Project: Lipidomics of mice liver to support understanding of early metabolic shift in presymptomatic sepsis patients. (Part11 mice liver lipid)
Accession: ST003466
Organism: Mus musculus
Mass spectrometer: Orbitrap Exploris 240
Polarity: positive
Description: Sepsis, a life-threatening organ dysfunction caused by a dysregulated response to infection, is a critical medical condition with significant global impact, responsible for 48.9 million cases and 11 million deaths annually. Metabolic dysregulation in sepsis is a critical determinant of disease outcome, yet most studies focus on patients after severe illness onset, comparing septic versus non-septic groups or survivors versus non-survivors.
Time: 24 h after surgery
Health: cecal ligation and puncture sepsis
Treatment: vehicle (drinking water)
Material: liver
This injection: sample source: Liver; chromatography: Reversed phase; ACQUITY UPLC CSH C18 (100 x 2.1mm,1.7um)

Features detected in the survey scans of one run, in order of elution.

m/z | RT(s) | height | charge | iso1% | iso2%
513.418 | 985 | 1.5e5 | - | - | -
908.550 | 985 | 1.5e5 | - | - | -
335.279 | 985 | 1.4e5 | - | - | -
305.912 | 985 | 1.4e5 | - | - | -
779.248 | 985 | 1.3e5 | - | - | -
776.473 | 985 | 1.3e5 | - | - | -
520.333 | 985 | 1.3e5 | - | - | -
744.453 | 985 | 1.3e5 | - | - | -
662.833 | 985 | 1.2e5 | - | - | -
704.517 | 986 | 2.5e5 | - | - | -
973.746 | 986 | 2.4e5 | - | - | -
274.274 | 986 | 2.1e5 | - | - | -
332.331 | 986 | 1.8e5 | - | - | -
985.231 | 986 | 1.5e5 | - | - | -
992.741 | 986 | 1.5e5 | - | - | -
837.290 | 986 | 1.4e5 | - | - | -
788.479 | 986 | 1.3e5 | - | - | -
623.803 | 987 | 1.5e5 | - | - | -
716.523 | 987 | 1.5e5 | - | - | -
982.875 | 987 | 5.2e5 | 1 | 77 | -
968.861 | 987 | 2.8e5 | 1 | 60 | -
1174.830 | 988 | 6.6e5 | 2 | 190 | -
1174.330 | 988 | 2.6e5 | - | - | -
976.832 | 988 | 1.4e5 | 1 | 75 | -
971.748 | 989 | 2.0e5 | 1 | 63 | -
1010.807 | 989 | 1.6e5 | 2 | 140 | -
956.775 | 990 | 1.4e5 | - | - | -
945.730 | 990 | 1.3e5 | 1 | 55 | -
356.909 | 990 | 1.3e5 | - | - | -
815.710 | 991 | 3.4e5 | 1 | 58 | -
1128.990 | 991 | 1.6e5 | 1 | 96 | -
931.773 | 992 | 5.9e5 | 1 | 64 | 21
810.754 | 992 | 5.1e5 | 1 | 55 | 21
862.786 | 992 | 3.6e5 | 1 | 58 | -
866.817 | 992 | 3.5e5 | 1 | 60 | 20
867.741 | 992 | 2.4e5 | 1 | 56 | -
957.788 | 992 | 2.2e5 | - | - | -
831.684 | 992 | 2.0e5 | - | - | -
973.762 | 992 | 1.5e5 | 1 | 69 | -
837.774 | 992 | 1.4e5 | - | - | -
841.726 | 992 | 1.4e5 | 1 | 50 | -
883.715 | 992 | 1.3e5 | 1 | 63 | -
1008.894 | 993 | 1.8e5 | 1 | 79 | 41
687.548 | 993 | 2.7e5 | 1 | 46 | -
671.574 | 993 | 1.9e5 | 1 | 50 | -
888.801 | 994 | 5.7e5 | 1 | 54 | -
893.757 | 994 | 3.5e5 | 1 | 60 | 17
1211.339 | 994 | 2.4e5 | 2 | 199 | -
945.867 | 994 | 2.2e5 | 1 | 43 | -
909.731 | 994 | 2.0e5 | 1 | 70 | -
958.792 | 994 | 1.4e5 | 1 | 60 | -
1248.851 | 999 | 3.7e5 | 2 | 195 | -
855.741 | 1000 | 1.1e6 | 1 | 62 | 17
944.864 | 1000 | 1.0e6 | 1 | 71 | -
880.832 | 1000 | 9.1e5 | 1 | 52 | 12
892.832 | 1000 | 5.8e5 | 1 | 41 | -
871.715 | 1000 | 5.3e5 | 1 | 53 | 24
845.699 | 1000 | 3.6e5 | 1 | 42 | -
917.830 | 1000 | 3.0e5 | - | - | -
834.827 | 1000 | 2.4e5 | - | - | -
643.484 | 1000 | 1.5e5 | - | - | -
767.561 | 1000 | 1.5e5 | - | - | -
824.770 | 1001 | 1.2e6 | 1 | 59 | 16
930.846 | 1001 | 1.0e6 | 1 | 53 | -
829.725 | 1001 | 6.9e5 | 1 | 62 | 20
866.818 | 1001 | 3.3e5 | 1 | 58 | -
778.763 | 1001 | 2.3e5 | 1 | 49 | -
970.879 | 1001 | 1.9e5 | 1 | 85 | -
783.720 | 1001 | 1.5e5 | - | - | -
203.081 | 1001 | 1.5e5 | - | - | -
731.536 | 1001 | 1.5e5 | - | - | -
638.656 | 1001 | 1.2e5 | - | - | -
923.746 | 1002 | 1.3e6 | 1 | 70 | 31
928.832 | 1002 | 9.7e5 | 1 | 64 | -
984.895 | 1002 | 4.7e5 | 1 | 68 | 36
933.789 | 1002 | 4.2e5 | 1 | 78 | 29
949.759 | 1002 | 3.4e5 | - | - | -
203.086 | 1002 | 1.8e5 | - | - | -
798.926 | 1002 | 1.3e5 | - | - | -
1085.826 | 1003 | 1.6e5 | 2 | 85 | -
1285.358 | 1005 | 1.3e5 | 2 | 215 | -
843.742 | 1009 | 2.4e5 | 1 | 48 | -
890.813 | 1009 | 1.7e5 | 1 | 60 | -
838.785 | 1010 | 3.5e5 | 1 | 58 | 14
894.849 | 1010 | 3.1e5 | 1 | 60 | 26
946.880 | 1010 | 1.7e5 | 1 | 68 | -
864.800 | 1010 | 1.5e5 | 1 | 61 | -
860.806 | 1010 | 1.3e5 | 1 | 56 | -
1354.251 | 1011 | 5.7e5 | 1 | 92 | 50
696.607 | 1011 | 4.3e5 | 1 | 45 | -
675.678 | 1012 | 1.4e6 | 1 | 46 | 13
680.634 | 1012 | 7.8e5 | 1 | 50 | 12
1337.265 | 1012 | 3.5e5 | - | - | -
1332.320 | 1012 | 2.9e5 | - | - | -
1331.233 | 1012 | 2.2e5 | 1 | 71 | -
1026.995 | 1012 | 2.1e5 | 1 | 73 | -
1317.298 | 1012 | 1.5e5 | - | - | -
703.709 | 1012 | 1.5e5 | 1 | 53 | -
1326.280 | 1012 | 1.3e5 | 1 | 113 | -
1359.877 | 1015 | 1.6e5 | 2 | 146 | -
878.817 | 1016 | 5.8e5 | 1 | 60 | -
909.789 | 1016 | 4.2e5 | 1 | 64 | 22
960.895 | 1016 | 3.7e5 | 1 | 76 | 25
930.848 | 1016 | 3.1e5 | 1 | 71 | -
899.745 | 1016 | 1.6e5 | 1 | 65 | -
904.832 | 1017 | 6.6e5 | 1 | 65 | -
852.802 | 1017 | 6.6e5 | 1 | 56 | 20
857.757 | 1017 | 4.3e5 | 1 | 59 | 21
883.773 | 1017 | 3.5e5 | 1 | 56 | 24
934.879 | 1017 | 3.4e5 | 1 | 63 | 25
925.762 | 1017 | 2.4e5 | 1 | 63 | -
935.805 | 1017 | 1.9e5 | 1 | 62 | -
873.731 | 1017 | 1.8e5 | 1 | 55 | -
986.911 | 1017 | 1.6e5 | 1 | 76 | -
908.864 | 1018 | 4.3e5 | 1 | 61 | 22
1434.396 | 1024 | 1.9e5 | 2 | 131 | -
866.816 | 1024 | 1.4e5 | 1 | 69 | -
885.789 | 1032 | 2.9e5 | 1 | 56 | 23
936.895 | 1032 | 2.9e5 | 1 | 71 | 27
901.762 | 1032 | 1.4e5 | 1 | 58 | -
906.847 | 1032 | 1.4e5 | 1 | 60 | -
880.832 | 1033 | 4.8e5 | 1 | 60 | 24
964.927 | 1046 | 1.8e5 | 1 | 72 | -
908.864 | 1047 | 2.8e5 | 1 | 68 | 24
913.820 | 1047 | 2.1e5 | 1 | 58 | -
936.895 | 1059 | 1.6e5 | 1 | 67 | -
1195.125 | 1067 | 1.9e5 | 1 | 77 | 45
1263.187 | 1081 | 3.3e5 | 1 | 109 | 45
1284.117 | 1081 | 1.3e5 | 1 | 111 | 58
1331.249 | 1094 | 1.3e5 | 1 | 105 | 59
473.377 | 1098 | 1.5e5 | - | - | -
811.105 | 1098 | 1.4e5 | - | - | -
459.362 | 1105 | 1.3e5 | - | - | -
687.507 | 1117 | 1.3e5 | - | - | -
751.557 | 1133 | 1.3e5 | - | - | -
331.248 | 1135 | 1.7e5 | - | - | -
778.584 | 1143 | 1.3e5 | - | - | -
549.507 | 1147 | 1.3e5 | - | - | -
748.544 | 1155 | 1.3e5 | - | - | -
818.595 | 1167 | 1.4e5 | - | - | -
228.105 | 1175 | 8.7e5 | - | - | -
371.241 | 1187 | 6.9e5 | - | - | -
927.189 | 1187 | 1.3e5 | - | - | -
897.667 | 1193 | 1.3e5 | - | - | -
716.520 | 1195 | 1.6e5 | - | - | -
720.874 | 1195 | 1.4e5 | - | - | -
740.554 | 1200 | 1.6e5 | - | - | -
243.942 | 1201 | 2.4e5 | - | - | -
218.920 | 1201 | 1.9e5 | - | - | -
372.244 | 1203 | 1.5e5 | - | - | -
778.915 | 1204 | 1.5e5 | - | - | -
745.548 | 1213 | 1.4e5 | - | - | -
294.939 | 1215 | 2.1e5 | - | - | -
740.221 | 1227 | 1.4e5 | - | - | -
753.063 | 1234 | 1.5e5 | - | - | -
721.579 | 1234 | 3.9e5 | - | - | -
875.652 | 1240 | 1.3e5 | - | - | -
245.100 | 1243 | 2.2e5 | - | - | -
685.436 | 1246 | 2.3e5 | - | - | -
722.582 | 1247 | 2.0e5 | 1 | 32 | -
277.910 | 1255 | 1.6e5 | - | - | -
345.898 | 1256 | 1.7e5 | - | - | -
216.923 | 1257 | 5.1e5 | - | - | -
569.434 | 1258 | 1.5e5 | - | - | -
304.300 | 1259 | 3.7e5 | 1 | 20 | -
556.860 | 1259 | 2.0e5 | - | - | -
692.835 | 1259 | 2.0e5 | - | - | -
352.898 | 1259 | 2.0e5 | - | - | -
624.847 | 1259 | 1.9e5 | - | - | -
447.904 | 1259 | 1.6e5 | - | - | -
420.885 | 1260 | 3.1e5 | - | - | -
217.105 | 1260 | 2.4e5 | - | - | -
488.873 | 1260 | 2.0e5 | - | - | -
760.822 | 1260 | 1.3e5 | - | - | -
295.957 | 1260 | 4.1e5 | - | - | -
612.881 | 1260 | 2.6e5 | - | - | -
476.907 | 1260 | 2.3e5 | - | - | -
340.932 | 1260 | 1.7e5 | - | - | -
362.926 | 1261 | 6.2e5 | 1 | 7 | -
408.919 | 1261 | 3.2e5 | 1 | 23 | 14
544.894 | 1261 | 2.2e5 | 1 | 27 | -
680.869 | 1261 | 1.9e5 | - | - | -
446.888 | 1261 | 1.8e5 | - | - | -
346.009 | 1261 | 1.8e5 | - | - | -
514.875 | 1261 | 1.5e5 | - | - | -
440.870 | 1261 | 1.3e5 | - | - | -
279.179 | 1261 | 1.3e5 | - | - | -
430.914 | 1262 | 1.0e6 | 1 | 7 | -
566.889 | 1262 | 6.6e5 | 1 | 8 | -
498.901 | 1262 | 5.8e5 | 1 | 8 | -
272.944 | 1262 | 5.0e5 | 1 | 16 | 14
634.876 | 1262 | 5.0e5 | - | - | -
702.864 | 1262 | 4.3e5 | 1 | 11 | -
242.925 | 1262 | 3.1e5 | - | - | -
395.411 | 1262 | 3.0e5 | - | - | -
770.851 | 1262 | 3.0e5 | 1 | 18 | -
838.839 | 1262 | 2.3e5 | - | - | -
497.480 | 1262 | 2.0e5 | 2 | 52 | -
304.895 | 1262 | 2.0e5 | - | - | -
764.833 | 1262 | 1.8e5 | 1 | 30 | -
906.827 | 1262 | 1.8e5 | - | - | -
582.863 | 1262 | 1.6e5 | - | - | -
378.900 | 1262 | 1.5e5 | - | - | -
650.850 | 1262 | 1.4e5 | - | - | -
718.837 | 1262 | 1.4e5 | - | - | -
331.989 | 1262 | 1.4e5 | - | - | -
424.897 | 1262 | 3.6e5 | - | - | -
628.859 | 1262 | 2.4e5 | - | - | -
560.871 | 1262 | 2.4e5 | - | - | -
696.846 | 1262 | 2.1e5 | 1 | 20 | -
832.821 | 1262 | 1.5e5 | 1 | 42 | -
748.856 | 1262 | 1.4e5 | - | - | -
900.808 | 1262 | 1.2e5 | - | - | -
288.922 | 1263 | 8.1e5 | 1 | 4 | -
492.884 | 1263 | 2.6e5 | - | - | -
220.935 | 1263 | 1.5e5 | - | - | -
504.859 | 1263 | 1.5e5 | - | - | -
436.871 | 1263 | 1.4e5 | - | - | -
356.909 | 1263 | 1.4e5 | - | - | -
572.846 | 1263 | 1.3e5 | - | - | -
300.895 | 1264 | 2.2e5 | - | - | -
232.908 | 1264 | 1.5e5 | - | - | -
368.883 | 1264 | 1.3e5 | - | - | -
362.866 | 1267 | 1.4e5 | - | - | -
294.878 | 1270 | 1.3e5 | - | - | -
786.601 | 1275 | 1.6e5 | 1 | 45 | 29
